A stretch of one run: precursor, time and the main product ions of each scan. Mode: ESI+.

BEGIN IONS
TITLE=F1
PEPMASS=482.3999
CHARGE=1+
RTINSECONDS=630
81.070 100
69.071 53
95.086 41
107.086 30
93.070 25
109.101 24
64.041 22
121.101 21
124.076 17
482.400 16
138.091 15
67.055 15
135.117 13
94.066 12
149.133 12
119.086 12
105.070 12
133.101 11
108.081 11
123.117 11
79.055 10
96.081 10
439.847 9
148.112 9
147.117 9
110.060 8
159.117 7
57.071 7
END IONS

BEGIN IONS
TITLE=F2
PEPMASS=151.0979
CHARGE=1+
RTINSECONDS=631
151.098 100
111.079 82
110.072 47
124.087 17
109.077 15
69.045 11
68.050 10
134.071 10
83.061 8
84.056 7
67.030 7
82.066 5
135.092 5
97.077 4
122.072 4
95.061 4
93.045 3
56.050 3
107.061 3
123.092 3
68.033 3
94.066 3
59.061 3
70.066 3
112.082 2
133.076 2
81.045 2
108.056 2
END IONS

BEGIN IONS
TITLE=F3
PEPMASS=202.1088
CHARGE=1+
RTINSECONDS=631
161.082 100
120.056 18
202.109 18
93.045 6
162.087 6
134.071 6
79.030 6
179.093 5
121.064 5
175.098 4
102.092 3
95.061 3
119.061 3
64.006 3
68.050 3
114.956 2
64.002 2
END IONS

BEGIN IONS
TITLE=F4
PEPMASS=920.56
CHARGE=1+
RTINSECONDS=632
518.231 100
491.244 71
519.224 62
563.267 50
503.245 50
475.211 44
504.251 42
311.294 42
492.249 41
535.263 39
554.250 38
476.212 34
420.230 34
564.271 32
536.245 31
477.264 30
89.060 26
553.245 25
651.282 24
537.247 23
521.211 23
581.238 23
555.256 22
460.225 22
505.259 20
582.241 20
549.246 20
452.219 19
END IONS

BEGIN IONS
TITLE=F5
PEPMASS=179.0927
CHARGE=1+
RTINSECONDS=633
137.082 100
56.014 58
97.040 36
95.061 31
136.087 25
179.093 23
138.102 17
110.072 17
162.103 13
97.076 10
161.082 9
112.087 8
137.106 8
155.974 7
120.056 7
68.050 6
121.076 6
122.072 6
109.076 5
96.056 5
111.092 5
70.066 5
56.050 4
138.087 4
134.956 4
124.087 4
69.045 4
105.070 3
END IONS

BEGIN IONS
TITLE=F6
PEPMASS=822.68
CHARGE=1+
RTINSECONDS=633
81.070 100
93.070 91
121.101 75
175.109 65
95.086 63
176.117 55
565.458 53
109.102 52
641.436 49
244.179 46
87.013 44
141.055 44
58.066 42
119.086 41
107.086 40
141.944 39
84.100 37
END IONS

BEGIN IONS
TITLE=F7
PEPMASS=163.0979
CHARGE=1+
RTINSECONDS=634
163.098 100
122.071 89
54.035 78
81.045 58
136.087 52
113.964 29
95.061 13
121.064 7
72.938 7
123.080 6
121.076 6
131.974 5
80.037 5
97.076 5
112.967 5
140.082 4
82.053 4
146.071 4
56.050 3
90.948 3
68.050 3
107.061 3
120.056 2
107.086 2
137.091 2
55.038 2
110.071 2
71.941 2
END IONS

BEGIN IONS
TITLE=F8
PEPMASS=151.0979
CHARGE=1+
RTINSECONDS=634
151.098 100
111.079 85
110.072 53
67.030 16
124.087 16
109.076 15
134.071 12
69.045 11
68.050 11
68.033 9
83.061 8
84.056 7
97.076 5
82.066 5
122.072 4
95.061 4
135.092 4
93.045 3
123.092 3
107.061 3
112.083 3
81.045 3
56.050 3
59.061 3
68.027 2
94.066 2
58.066 2
133.076 2
END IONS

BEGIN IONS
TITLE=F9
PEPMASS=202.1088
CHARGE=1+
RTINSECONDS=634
161.082 100
202.109 18
120.056 18
63.907 6
93.045 6
134.071 6
162.089 5
79.030 5
179.093 5
121.064 4
175.097 4
102.092 4
114.957 3
119.061 3
95.061 3
68.050 2
145.101 2
END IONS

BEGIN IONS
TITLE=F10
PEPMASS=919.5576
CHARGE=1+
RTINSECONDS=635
531.239 100
518.231 65
503.245 62
559.234 51
491.245 42
563.268 41
591.260 40
515.244 33
504.252 33
532.243 27
477.272 27
475.208 27
485.234 24
535.236 24
519.236 23
535.262 23
553.244 22
581.238 20
420.230 19
311.294 19
513.229 18
554.253 18
476.257 17
521.215 17
651.283 15
549.247 15
452.218 15
519.274 14
END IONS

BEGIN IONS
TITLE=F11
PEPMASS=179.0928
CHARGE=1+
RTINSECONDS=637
137.082 100
56.014 69
97.040 38
95.061 28
136.087 27
179.093 23
110.072 15
138.102 14
162.102 11
64.004 10
155.974 10
161.082 9
97.076 9
96.056 7
137.105 7
112.087 7
122.071 6
68.050 6
111.092 6
120.056 6
56.050 4
138.087 4
157.006 4
121.076 4
139.110 4
109.076 4
134.956 4
111.079 3
END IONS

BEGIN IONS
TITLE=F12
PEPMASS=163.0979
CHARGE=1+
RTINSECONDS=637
163.098 100
122.071 94
54.035 82
81.045 66
136.087 53
113.964 25
95.061 11
121.064 7
123.080 7
121.076 7
72.938 7
140.082 6
131.974 5
97.076 5
80.037 4
146.071 4
112.967 4
82.053 4
68.050 3
56.050 3
120.056 3
110.072 3
107.086 2
71.941 2
90.948 2
107.061 2
123.091 2
98.072 2
END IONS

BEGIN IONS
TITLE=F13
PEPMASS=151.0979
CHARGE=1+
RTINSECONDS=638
151.098 100
111.079 80
110.072 46
124.087 16
109.076 14
67.030 12
69.045 10
68.050 10
134.071 9
83.061 9
84.056 8
68.033 7
82.066 5
97.076 5
135.092 4
95.061 4
122.071 4
56.050 3
93.045 3
107.061 3
112.083 3
58.066 3
133.076 2
81.045 2
94.066 2
108.056 2
123.092 2
70.066 2
END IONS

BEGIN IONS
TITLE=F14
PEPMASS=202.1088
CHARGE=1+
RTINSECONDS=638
161.082 100
202.109 19
120.056 17
162.088 7
179.093 7
93.045 6
79.030 6
121.064 5
175.098 5
134.072 5
119.061 3
102.092 3
95.061 3
114.957 3
68.050 3
END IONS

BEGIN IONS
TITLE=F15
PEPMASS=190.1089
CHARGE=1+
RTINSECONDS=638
149.082 100
148.087 87
190.108 75
107.061 55
150.090 44
80.050 29
163.098 22
173.082 21
67.030 21
108.056 19
122.072 18
110.072 16
66.034 16
81.045 11
111.079 10
124.087 10
109.076 10
147.066 9
132.055 8
83.061 8
136.087 7
95.061 7
121.076 6
133.101 6
123.066 6
105.070 6
97.076 6
150.103 6
END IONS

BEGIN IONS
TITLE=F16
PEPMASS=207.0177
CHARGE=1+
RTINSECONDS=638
115.964 100
133.975 20
137.082 15
95.061 4
179.092 4
148.087 4
161.082 3
165.113 3
124.087 3
116.972 3
156.991 3
112.087 3
184.002 2
189.113 2
123.092 2
164.118 2
165.077 2
END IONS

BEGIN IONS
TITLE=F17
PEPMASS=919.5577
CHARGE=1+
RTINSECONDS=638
531.239 100
559.234 50
591.260 41
503.244 36
515.244 25
532.243 25
485.234 22
504.250 19
513.228 16
476.261 16
659.286 11
560.238 11
592.262 9
541.223 9
599.265 7
459.216 7
477.271 6
627.262 6
516.250 6
460.224 5
514.231 4
311.295 4
473.237 4
545.254 3
518.230 3
89.060 3
486.212 3
519.234 3
END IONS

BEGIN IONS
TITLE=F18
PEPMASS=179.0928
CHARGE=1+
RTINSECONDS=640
137.082 100
56.014 72
97.040 44
95.061 29
136.087 23
179.093 21
138.103 17
110.072 15
162.102 11
155.975 10
97.076 9
68.050 8
161.082 8
111.092 7
112.087 7
137.106 7
120.056 7
109.076 6
122.072 5
96.056 5
56.050 4
121.076 4
139.098 4
134.956 3
59.061 3
140.951 3
137.964 3
102.948 3
END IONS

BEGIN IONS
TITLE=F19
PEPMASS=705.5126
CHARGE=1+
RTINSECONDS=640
705.507 100
81.070 1
109.101 1
58.066 1
186.992 1
495.260 1
175.793 1
68.961 1
354.929 1
95.086 1
END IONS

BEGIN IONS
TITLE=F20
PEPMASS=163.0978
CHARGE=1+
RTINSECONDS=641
163.098 100
122.071 93
54.035 85
81.045 62
136.087 52
113.964 32
95.061 12
72.938 8
131.974 7
123.080 7
121.076 7
121.064 7
97.076 5
112.967 5
146.071 5
80.037 5
140.082 4
82.053 4
90.948 3
56.050 3
68.050 3
83.061 2
107.086 2
120.056 2
137.091 2
110.072 2
109.076 2
107.061 2
END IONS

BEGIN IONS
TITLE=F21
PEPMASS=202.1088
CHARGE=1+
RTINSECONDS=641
161.082 100
120.056 16
202.109 14
162.088 6
121.064 5
93.045 5
79.030 5
179.093 5
134.071 4
119.061 4
102.092 3
175.098 3
95.061 3
68.050 3
114.957 2
END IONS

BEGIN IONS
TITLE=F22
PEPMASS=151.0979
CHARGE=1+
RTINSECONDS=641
151.098 100
111.079 87
110.072 47
124.087 16
109.076 16
67.030 13
134.071 12
69.045 10
68.050 10
83.061 9
84.056 8
68.033 7
97.076 5
135.092 5
82.066 5
64.003 5
122.071 4
95.061 4
112.083 3
123.092 3
93.045 3
58.066 3
94.066 3
107.061 2
70.066 2
133.076 2
81.045 2
56.050 2
END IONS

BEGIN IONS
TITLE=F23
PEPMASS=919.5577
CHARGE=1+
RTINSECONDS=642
531.239 100
503.244 91
591.260 45
559.234 40
504.249 37
476.259 29
465.229 28
515.244 27
532.242 23
485.233 21
832.548 15
501.230 15
477.272 12
560.237 11
513.228 10
787.548 10
592.264 10
541.222 9
659.283 9
311.294 9
545.252 8
815.548 8
788.555 8
502.235 7
466.232 7
459.214 7
599.265 7
492.249 6
END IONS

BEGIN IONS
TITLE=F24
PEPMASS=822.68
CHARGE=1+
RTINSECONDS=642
81.070 100
121.101 97
93.070 87
107.086 83
95.086 58
658.555 55
289.809 49
164.925 47
175.109 46
119.086 43
107.946 43
79.054 41
173.133 39
END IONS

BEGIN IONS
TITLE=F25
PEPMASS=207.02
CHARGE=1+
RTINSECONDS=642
115.964 100
133.975 19
137.082 11
148.087 3
184.001 3
161.082 3
156.991 3
116.973 2
95.061 2
165.114 2
165.991 2
179.093 2
END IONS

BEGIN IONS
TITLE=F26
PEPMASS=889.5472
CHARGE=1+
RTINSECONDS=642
533.218 100
561.213 22
534.221 22
593.238 18
505.223 18
487.212 14
517.223 14
551.229 8
506.229 6
562.218 5
611.250 5
550.218 4
69.070 4
523.239 4
477.185 4
594.242 4
515.208 4
518.230 4
543.203 4
552.234 4
461.194 3
549.212 3
74.097 3
489.227 3
579.225 3
83.086 2
488.192 2
459.218 2
END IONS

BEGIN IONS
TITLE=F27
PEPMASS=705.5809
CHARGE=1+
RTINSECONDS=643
63.905 100
495.266 7
125.882 5
135.116 5
131.085 5
629.780 5
102.919 5
95.085 5
83.920 5
END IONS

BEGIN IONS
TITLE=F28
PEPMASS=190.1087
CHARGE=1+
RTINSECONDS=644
149.082 100
148.087 87
190.108 75
107.061 62
150.090 41
80.050 37
173.082 28
67.030 24
163.098 24
122.071 23
108.056 22
66.034 17
110.072 14
81.045 12
124.087 12
111.079 10
109.076 8
174.103 8
95.061 8
136.087 8
133.101 8
147.067 8
83.061 7
68.050 7
123.067 7
81.070 7
146.072 7
121.076 7
END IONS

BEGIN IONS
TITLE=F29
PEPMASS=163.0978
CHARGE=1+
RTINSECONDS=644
163.098 100
122.071 96
54.035 81
81.045 60
136.087 54
113.964 32
95.061 13
121.064 8
72.938 7
112.967 6
123.079 6
121.076 5
131.974 5
97.076 5
146.071 5
140.082 4
80.037 4
82.053 4
68.050 3
56.050 3
110.072 3
120.056 2
82.048 2
71.941 2
83.061 2
107.086 2
98.072 2
END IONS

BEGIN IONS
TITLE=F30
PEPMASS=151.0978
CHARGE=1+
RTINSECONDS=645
151.098 100
111.079 84
110.072 48
124.087 16
109.076 15
69.045 11
68.050 10
134.071 10
67.030 10
83.061 9
84.056 7
82.066 5
68.033 5
122.071 4
135.092 4
97.076 4
95.061 4
123.092 4
93.045 3
112.083 3
85.077 3
70.066 3
56.050 3
94.065 3
58.066 2
81.045 2
107.061 2
133.076 2
END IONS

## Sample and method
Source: Euphorbiaceae
Instrument: Q-Exactive Plus
Study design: Crude ethyl acetate extracts of many endemic New Caledonian Euphorbiaceae plant specimens were profiled by untargeted LC-MS/MS for biodiversity and natural product discovery. Each run is a different specimen extract.
Preparation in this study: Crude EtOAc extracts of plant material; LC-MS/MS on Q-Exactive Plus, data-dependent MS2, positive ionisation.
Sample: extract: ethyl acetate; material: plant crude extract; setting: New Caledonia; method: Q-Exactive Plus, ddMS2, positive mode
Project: New Caledonian Euphorbiaceae part2
